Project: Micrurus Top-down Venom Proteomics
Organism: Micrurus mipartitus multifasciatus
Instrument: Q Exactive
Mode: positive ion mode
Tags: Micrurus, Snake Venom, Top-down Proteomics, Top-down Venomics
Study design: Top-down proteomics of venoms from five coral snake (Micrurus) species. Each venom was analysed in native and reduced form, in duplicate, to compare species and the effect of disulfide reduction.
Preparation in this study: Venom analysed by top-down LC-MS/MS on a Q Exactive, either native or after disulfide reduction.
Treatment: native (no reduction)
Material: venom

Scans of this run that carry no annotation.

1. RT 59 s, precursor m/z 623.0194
136.9930 0.08
186.9916 0.07
230.9815 0.17
230.9986 0.11
248.9920 0.11
249.0091 0.07
256.9778 0.14
273.9919 0.12
274.9882 0.85
292.9986 0.42
319.0637 0.90
327.0495 0.07
345.0606 0.10
412.9841 0.36
429.9983 0.12
430.9947 1.00
431.9980 0.07
449.0052 0.09

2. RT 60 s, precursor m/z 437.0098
62.9822 0.05
88.9783 0.22
103.0132 0.11
106.9888 0.11
132.9874 0.17
147.0031 0.09
156.9875 0.21
172.9996 0.14
218.9880 0.06
236.9985 0.20
244.9842 0.32
261.9983 0.12
262.9946 1.00
437.0117 0.64

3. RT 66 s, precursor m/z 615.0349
84.9600 0.09
134.9967 0.29
143.0018 0.23
152.0570 0.52
161.0125 1.00
179.0230 0.08
186.9917 0.30
205.0023 0.88
215.0167 0.33
223.0129 0.55
248.9920 0.56
267.0025 0.26
268.9526 0.09
317.0183 0.13
361.0089 0.12
404.9984 0.51
423.0091 0.84
423.9509 0.09

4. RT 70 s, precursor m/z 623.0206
136.9931 0.08
186.9917 0.07
205.0023 0.07
230.9816 0.16
230.9987 0.10
248.9920 0.11
249.0091 0.07
256.9778 0.12
273.9919 0.11
274.9883 0.83
292.0023 0.05
292.9987 0.43
412.9842 0.30
429.9984 0.12
430.9948 1.00
431.9980 0.07
449.0054 0.12
454.0107 0.07

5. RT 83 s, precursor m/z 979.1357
116.9861 0.13
134.9967 0.12
161.0124 0.14
179.0230 0.91
197.0336 0.27
203.0230 0.14
219.0545 0.14
221.0338 0.23
247.0491 0.28
273.0283 0.10
291.0387 0.34
317.0182 0.08
335.0288 0.43
353.0399 0.46
447.0453 0.09
491.0352 0.08
509.0458 1.00
510.0492 0.09

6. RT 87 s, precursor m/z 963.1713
203.0767 0.08
215.0167 0.08
275.0612 0.18
319.0638 0.25
337.0616 0.09
493.0680 0.13
493.0805 1.00
494.0836 0.12

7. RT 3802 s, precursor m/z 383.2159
57.0704 0.43
59.9907 0.18
116.0530 0.79
172.1157 1.00
383.2167 0.13

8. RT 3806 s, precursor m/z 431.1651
57.0704 0.28
59.9908 0.13
91.0575 0.04
116.0530 0.49
172.1157 0.52
227.0777 1.00
268.1039 0.09
431.1661 0.17

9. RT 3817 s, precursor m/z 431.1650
57.0704 0.26
59.9907 0.12
116.0530 0.51
172.1156 0.50
227.0777 1.00
228.0809 0.05
268.1038 0.07
431.1658 0.19

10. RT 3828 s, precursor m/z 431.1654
57.0704 0.28
59.9907 0.13
116.0530 0.47
172.1157 0.53
227.0777 1.00
228.0810 0.04
268.1039 0.10
431.1659 0.18

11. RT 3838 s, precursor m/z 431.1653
57.0704 0.31
59.9907 0.12
116.0530 0.50
172.1157 0.53
227.0777 1.00
228.0810 0.06
268.1039 0.09
431.1659 0.21
